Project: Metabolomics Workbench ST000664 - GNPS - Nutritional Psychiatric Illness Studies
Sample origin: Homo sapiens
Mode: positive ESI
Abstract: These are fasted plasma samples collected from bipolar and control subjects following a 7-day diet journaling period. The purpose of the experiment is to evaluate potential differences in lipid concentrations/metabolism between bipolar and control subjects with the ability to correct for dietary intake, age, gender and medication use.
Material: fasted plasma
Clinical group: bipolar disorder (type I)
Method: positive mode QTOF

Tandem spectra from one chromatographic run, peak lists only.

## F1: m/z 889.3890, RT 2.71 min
59.0628 8
116.9673 1
195.0350 31
252.2844 1
253.0877 100
695.3532 26
831.3158 1

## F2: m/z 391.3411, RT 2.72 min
57.0713 8
83.0884 5
89.0598 19
116.9651 14
121.0308 10
133.0858 26
149.0229 73
151.0984 8
167.0358 10
195.1218 100
196.0366 16
197.0421 9
214.9535 4
229.0791 8
251.0437 22
261.1614 18
279.1568 6
307.2651 7
331.0462 9
356.2879 7
373.0710 5
391.3461 93

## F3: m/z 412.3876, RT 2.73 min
59.0625 58
100.1077 1
151.0300 1
217.0074 3
217.0195 17
218.0229 8
232.9852 6
293.0020 13
353.2625 36
353.2820 7
377.3289 2
395.2245 2
412.3868 100

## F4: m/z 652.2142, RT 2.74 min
59.0619 3
184.0727 23
635.2922 100
637.2926 5

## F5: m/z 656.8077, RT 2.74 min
337.0233 2
338.0279 1
393.0901 2
394.0892 2
395.0901 3
525.1769 3
526.1839 5
527.1862 9
581.2442 10
582.2463 10
583.2460 45
584.2515 6
637.3013 29
638.3102 4
639.3113 100
640.3171 19
654.3311 4
656.8117 8

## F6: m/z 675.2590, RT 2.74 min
267.1243 8
268.1258 4
323.1830 9
324.1888 5
380.2541 2
415.1726 4
416.1752 6
433.1880 5
434.1823 6
471.2375 2
472.2371 5
489.2404 3
490.2543 9
527.2941 4
528.3000 14
545.3087 6
546.3088 22
602.3828 9
638.3109 2
640.4404 2
658.4365 4
675.2598 100

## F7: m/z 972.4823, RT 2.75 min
525.1772 2
581.2416 17
637.3043 100
638.3057 2
654.3315 24
972.4791 17

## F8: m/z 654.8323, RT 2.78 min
337.0241 5
393.0862 6
469.1190 3
525.1794 16
526.1802 4
581.2420 53
582.2457 19
637.3044 100
638.3090 56

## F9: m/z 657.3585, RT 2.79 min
395.0903 2
526.1806 1
527.1849 4
528.1877 6
581.2405 3
582.2410 3
583.2494 10
584.2499 32
637.3045 6
638.3095 5
639.3141 3
640.3130 100

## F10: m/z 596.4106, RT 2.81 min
137.0596 22
141.0165 3
161.0587 4
295.1951 3
402.1961 4
403.3565 92
406.3710 3
427.3589 5
468.3527 5
525.3479 4
525.4649 6
534.3671 4
538.3998 7
543.3641 14
543.4724 22
560.4739 6
561.4317 3
561.4843 56
578.4839 5
578.4990 3
579.4969 8
596.4162 100

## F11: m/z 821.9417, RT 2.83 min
325.8329 2
454.1997 1
455.2199 5
469.1250 1
491.3222 2
491.3547 4
492.1825 3
525.1797 1
581.2452 15
581.2709 2
637.3033 89
638.3270 1
648.2906 4
654.3298 17
654.3496 6
656.7703 2
656.8127 30
659.2427 2
659.2811 100
660.2941 10
821.9427 11

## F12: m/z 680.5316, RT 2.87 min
239.2381 11
240.2404 12
313.2729 56
314.2764 62
315.2803 41
331.2844 77
332.2867 85
333.2935 69
348.3067 35
349.3131 43
350.2588 81
350.3085 8
350.3202 31
350.7628 14
353.2590 6
495.2670 13
515.3953 100
551.3488 10
607.3799 6
607.4089 10
663.4492 59
680.5417 8

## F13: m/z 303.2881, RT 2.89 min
59.0620 22
89.0615 44
107.0726 100
138.9716 4
157.1079 8
159.1266 4
199.0313 9
247.0636 20
285.1693 16

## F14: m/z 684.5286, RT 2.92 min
341.0168 3
353.2672 98
354.2698 100
355.0738 2
429.0875 3

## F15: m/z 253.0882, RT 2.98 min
59.0629 34
88.9384 2
114.9527 2
116.9681 57
134.9785 6
152.9890 2
195.0363 100
253.0887 10

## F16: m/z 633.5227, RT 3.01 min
59.0627 15
100.1133 1
103.0829 1
195.0348 4
335.1802 1
353.2022 6
355.2206 2
439.3031 2
455.2158 1
499.2361 1
571.2245 1
573.2823 2
573.4597 1
597.4223 1
597.4482 1
616.1658 1
633.5176 100

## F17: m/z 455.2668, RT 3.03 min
261.1090 2
321.2096 100
335.0484 2
335.2215 1
339.2183 12
395.2482 21
397.3111 1
455.2680 57

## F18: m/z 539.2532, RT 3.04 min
104.1092 6
107.0489 7
131.0847 3
133.0700 2
141.0665 1
159.0802 33
175.0172 8
184.0723 18
185.0768 3
195.0382 1
231.0782 12
253.1239 4
371.0442 2
459.2401 3
477.2524 5
483.1842 9
504.4119 6
521.3814 2
521.4156 2
522.4242 10
522.4570 2
539.2576 100

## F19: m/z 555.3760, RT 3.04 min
59.0635 7
73.0466 3
207.0306 5
208.0316 5
223.0654 18
224.0634 21
266.9998 15
268.0019 12
281.0502 14
282.0537 20
285.0154 6
297.0821 6
298.0799 5
342.0199 9
355.0679 27
356.0733 75
371.1037 34
372.1020 100
430.0997 8
520.1440 6
538.1486 24
555.3737 45

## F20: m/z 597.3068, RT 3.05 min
59.0627 13
121.1062 1
263.2397 2
279.2289 1
281.2446 1
299.2536 1
317.2679 3
408.3354 1
430.3769 1
537.2859 3
544.4713 4
544.4953 1
561.4944 2
562.4891 13
579.4359 1
579.5046 4
580.4933 1
595.4109 1
595.5656 1
597.3070 100

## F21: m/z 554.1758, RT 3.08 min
73.0480 2
147.0701 2
207.0323 10
223.0639 29
225.0420 3
265.0186 3
266.9991 23
268.9750 2
281.0522 28
297.0804 6
299.0611 2
315.0945 3
341.0142 2
355.0710 76
371.1001 100
371.3482 2
420.1847 2
429.0963 3
445.1178 2
519.1298 6
537.1465 10
554.1788 18

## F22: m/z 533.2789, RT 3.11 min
59.0637 1
115.0559 2
117.0736 1
119.0856 18
120.0930 12
129.0544 2
133.0602 5
134.0652 4
135.0786 2
236.1504 3
264.1227 2
264.1353 1
265.1443 4
275.1242 3
390.9680 7
398.1972 3
413.2068 4
472.9834 1
473.0095 2
497.4238 3
515.2639 1
533.2795 100

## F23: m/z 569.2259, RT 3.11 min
195.0424 3
279.2284 11
448.9928 14
463.2068 2
480.4257 2
498.4543 3
516.4512 23
533.4584 2
534.4532 41
551.4663 7
552.4567 7
552.4785 7
569.2292 100

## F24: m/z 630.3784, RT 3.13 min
83.0869 2
100.1135 18
119.0856 13
133.0623 2
135.0868 1
177.0983 1
235.1456 2
263.1293 5
307.1118 2
307.1314 1
397.2008 6
397.2181 2
411.1843 3
529.5831 1
531.2708 62
568.2397 1
595.4807 2
630.3817 100

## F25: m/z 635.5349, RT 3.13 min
59.0621 12
178.0937 1
184.0698 1
195.0378 2
195.0523 1
353.2620 1
355.2167 15
373.2307 4
379.2744 2
441.3377 1
515.3552 1
553.2455 2
553.2691 2
573.2906 1
635.5290 100

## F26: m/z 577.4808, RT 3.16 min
119.0868 4
195.0356 6
279.2281 3
391.3589 10
405.3618 6
405.3842 4
415.3520 4
421.3375 4
431.3627 3
435.3384 3
447.3387 3
463.3687 3
463.3848 5
515.2343 3
517.2689 4
517.3466 4
532.2502 4
532.2776 10
541.4557 8
541.4774 10
559.4717 89
577.4794 100

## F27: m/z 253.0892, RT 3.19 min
59.0628 40
88.9365 2
114.9533 2
116.9680 51
134.9792 5
152.9878 2
195.0365 100
236.1717 1
253.0900 10

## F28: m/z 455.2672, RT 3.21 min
59.0618 3
261.1105 6
321.2104 100
339.2207 20
339.2372 4
365.2248 4
395.2294 3
395.2498 21
455.2704 46

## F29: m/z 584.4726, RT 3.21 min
89.0624 9
97.1175 3
133.0866 12
177.1122 8
195.0365 21
196.0426 11
217.1949 3
279.2332 5
371.0570 15
371.2245 22
372.0560 23
389.0716 14
390.0713 16
521.4453 5
524.2820 2
549.4488 22
567.4509 7
567.4702 6
584.4689 100

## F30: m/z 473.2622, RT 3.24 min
59.0623 38
116.9632 14
116.9718 7
134.9750 5
152.9876 3
189.0389 6
195.0361 100
279.0966 59
279.1192 23
279.1839 15
309.2109 8
327.2151 16

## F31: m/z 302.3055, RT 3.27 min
59.0645 5
71.0887 4
91.0518 3
151.1523 5
163.0726 1
246.0704 6
267.1944 11
267.2278 2
285.1617 10
285.2034 3
285.2487 3
285.2940 6
302.3033 100

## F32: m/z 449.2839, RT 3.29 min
59.0618 2
59.0667 1
104.9932 7
195.0421 7
315.2234 9
356.0663 5
367.2822 100
372.1137 1
389.2405 4
389.2632 22
432.3405 11
449.2864 20

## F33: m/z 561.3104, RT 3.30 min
217.0177 100
219.9755 1
367.2813 14
501.2578 2
501.2744 4
503.2138 2
543.4745 2
561.3124 25

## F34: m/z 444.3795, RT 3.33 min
59.0628 78
83.0886 1
100.1135 4
133.0929 2
250.1778 2
307.2535 1
309.2011 6
309.2209 2
310.2165 29
323.2281 24
324.2294 100
325.2376 5
327.2209 2
328.2179 7
341.2292 3
341.2407 5
342.2387 25
383.2397 8
383.2492 1
384.2523 34
384.2918 1
444.3800 99

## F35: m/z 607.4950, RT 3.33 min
59.0616 2
186.1011 2
217.0202 1
262.9791 2
323.2278 100
340.1424 2
341.2394 27
367.2875 3
413.2556 6
413.2767 6
487.2424 11
547.2534 10
549.3400 6
607.4956 92

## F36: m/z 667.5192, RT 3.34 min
308.2266 1
309.2101 22
323.2265 46
327.2212 4
341.2391 10
370.3543 1
382.2699 1
383.2484 8
383.2720 2
401.2556 1
401.2802 1
473.3636 1
563.2473 2
607.4957 33
625.5100 3
649.4876 1
667.5156 100

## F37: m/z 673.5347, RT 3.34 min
253.0947 2
315.2310 3
328.2101 2
329.2417 100
367.2818 18
389.2630 7
548.0176 2
613.3989 2
613.4983 3
613.5245 2
631.5122 1
638.4924 1
673.5339 57

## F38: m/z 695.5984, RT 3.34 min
59.0632 5
59.0756 1
217.0168 10
329.2224 2
329.2451 1
350.3122 4
351.3068 100
411.0186 1
411.0453 21
580.5236 6
580.5504 10
635.4308 2
635.4601 4
635.4863 1
677.4471 4
695.5982 28

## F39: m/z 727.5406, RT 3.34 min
309.2112 12
323.2279 14
327.2190 2
341.2332 3
353.2299 1
383.2495 7
442.9917 1
443.2676 23
607.5030 16
625.5117 2
667.5119 100
668.4990 2
668.5267 1

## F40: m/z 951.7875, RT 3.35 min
309.2046 4
323.2242 6
327.2151 3
341.2451 2
383.2446 3
607.5008 12
667.5174 100
685.5251 3
891.7451 6
891.7794 3
951.7932 18

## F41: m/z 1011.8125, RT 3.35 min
309.2068 2
323.2333 1
401.2552 2
607.5334 1
619.4835 1
635.4913 1
653.4988 1
667.5179 100
668.5313 2
685.5168 3
727.2737 1
727.5437 8
727.5659 1
951.6951 2
951.7116 2
951.7722 12
1011.8014 50

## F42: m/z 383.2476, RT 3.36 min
195.0392 1
309.2170 3
323.2250 100
324.2217 5
341.2346 19
359.2382 3
365.3369 1
383.2500 20

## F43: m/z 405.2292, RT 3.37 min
59.0616 5
81.0719 1
93.0735 1
95.0830 2
116.9674 6
134.9800 2
149.0237 2
177.1241 1
195.0366 19
217.0169 7
229.2039 3
265.2173 2
313.2737 2
314.2795 16
323.2241 23
341.2289 8
341.2467 2
345.2186 8
364.2466 2
387.3379 2
388.3246 6
405.2281 100

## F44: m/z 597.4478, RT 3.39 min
59.0623 2
195.0309 2
219.1706 6
219.1838 1
263.2354 2
281.2464 2
281.2620 1
301.2162 4
317.2778 1
319.2230 8
402.2078 1
403.2064 2
526.4675 1
539.2305 1
539.2560 1
544.4787 4
561.4867 2
562.4915 24
579.4779 1
579.5075 1
580.4999 10
597.4498 100

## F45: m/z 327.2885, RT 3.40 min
57.0731 2
71.0874 2
77.0405 6
98.9852 5
109.1046 1
152.0596 13
153.0751 4
163.0295 3
168.0559 8
171.0794 3
175.0163 1
215.0267 20
228.0879 4
229.1003 6
233.0325 7
251.0529 10
291.0525 1
327.2870 100

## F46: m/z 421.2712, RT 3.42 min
59.0635 6
113.0024 34
169.0265 100
195.0314 8
198.9623 11
240.9841 4
256.9693 48
257.0057 26
310.0479 10
313.9944 10
319.0085 10
325.0463 10
326.0496 20
338.9637 32
421.2754 100

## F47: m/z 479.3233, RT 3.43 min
59.0629 44
195.0318 8
285.1297 4
383.2493 7
479.3226 100

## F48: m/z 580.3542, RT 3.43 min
59.0630 2
100.1155 3
116.9699 10
134.9761 3
152.9868 1
195.0354 100
301.2151 2
526.4678 5
527.4073 6
562.4913 7
580.3463 21

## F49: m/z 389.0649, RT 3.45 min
116.9681 29
134.9781 5
152.9872 2
195.0358 100
329.2444 1
371.0548 24
389.0619 6

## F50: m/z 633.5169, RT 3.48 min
59.0613 22
195.0356 9
439.3263 4
439.3536 17
572.2194 9
595.4225 2
633.5191 100

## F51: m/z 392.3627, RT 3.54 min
57.0724 2
59.0623 48
71.0886 2
113.0598 7
113.1319 5
116.9730 2
149.0241 100
150.0260 71
167.0345 15
168.0358 5
243.0971 3
261.1521 1
262.1475 1
279.0988 1
279.1608 8
280.1608 1
280.1709 9
280.1833 2
315.2632 2
332.1067 2
374.3190 2
392.3629 27

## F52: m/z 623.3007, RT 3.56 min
59.0625 10
195.0364 3
371.0532 10
429.1105 1
517.2285 1
623.3023 100

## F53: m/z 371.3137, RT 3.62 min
59.0624 19
114.9505 2
116.9677 48
129.0517 4
129.0654 2
134.9777 9
184.8543 6
192.9026 4
195.0365 100
232.9856 5
252.9445 3
259.1810 4
268.2643 10
268.9501 14
293.0080 5
295.0003 4
309.2780 3
310.9945 9
329.0083 32
353.0345 11
354.3607 2
371.3151 6

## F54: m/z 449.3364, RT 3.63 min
59.0629 58
99.0395 3
129.0567 23
130.0557 8
147.0636 12
195.0372 12
267.2672 3
268.2787 22
286.2854 9
341.3082 28
342.3102 100
381.2976 6
384.3297 13
389.2627 3
396.3268 7
414.3337 96
432.3326 57
432.3497 56

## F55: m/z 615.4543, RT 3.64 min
89.0608 3
133.0849 5
195.0345 7
221.1416 3
263.2320 3
281.2444 3
282.2554 4
299.2650 2
317.2706 3
318.2705 4
416.2646 4
421.2413 2
453.3120 2
457.2941 2
481.2145 22
490.0670 2
499.2211 2
555.2495 44
580.4844 6
598.5127 7
606.9429 7
615.4525 100

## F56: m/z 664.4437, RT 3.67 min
161.1326 42
201.1266 6
207.1426 5
227.1365 5
229.1233 5
239.1439 6
255.1321 6
267.1295 5
273.1550 5
283.1297 14
283.1467 5
301.1397 8
301.1585 6
319.1502 7
347.1361 10
347.1555 15
405.2636 9
423.2700 8
471.3774 5
601.4291 5
629.3954 100
664.4532 50

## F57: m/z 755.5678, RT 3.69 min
59.0614 1
267.2650 3
323.2271 36
341.2345 6
341.3017 12
359.3021 2
359.3220 2
359.3361 1
379.2506 2
397.2712 58
415.2728 21
561.3314 6
607.5143 2
663.4966 6
663.5240 25
681.5320 49
738.5424 3
755.5604 100

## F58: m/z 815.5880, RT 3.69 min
323.2247 24
341.2358 5
397.2608 10
415.2751 6
457.2827 95
475.2946 2
489.3151 1
663.5189 9
681.5324 10
755.5663 41
815.5900 100

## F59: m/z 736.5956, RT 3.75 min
223.0512 2
245.1595 5
267.2678 6
268.2722 5
269.2737 2
323.2297 5
341.2328 2
341.3055 23
342.3092 31
343.3108 20
359.3151 27
360.3190 41
361.3210 29
376.3422 12
377.3458 20
378.2903 99
378.3494 14
378.7897 4
415.2730 4
557.4429 100
557.9437 4
736.5941 13

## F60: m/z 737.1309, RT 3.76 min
223.0491 2
245.1592 6
323.2261 8
324.2288 2
341.2337 2
341.3037 7
342.3105 6
343.3097 3
359.3149 5
360.3200 9
361.3219 5
376.3405 3
377.3484 5
378.2893 82
378.3451 3
378.7913 79
397.2601 1
415.2733 5
416.2803 2
557.4439 41
557.9445 100
558.4489 3
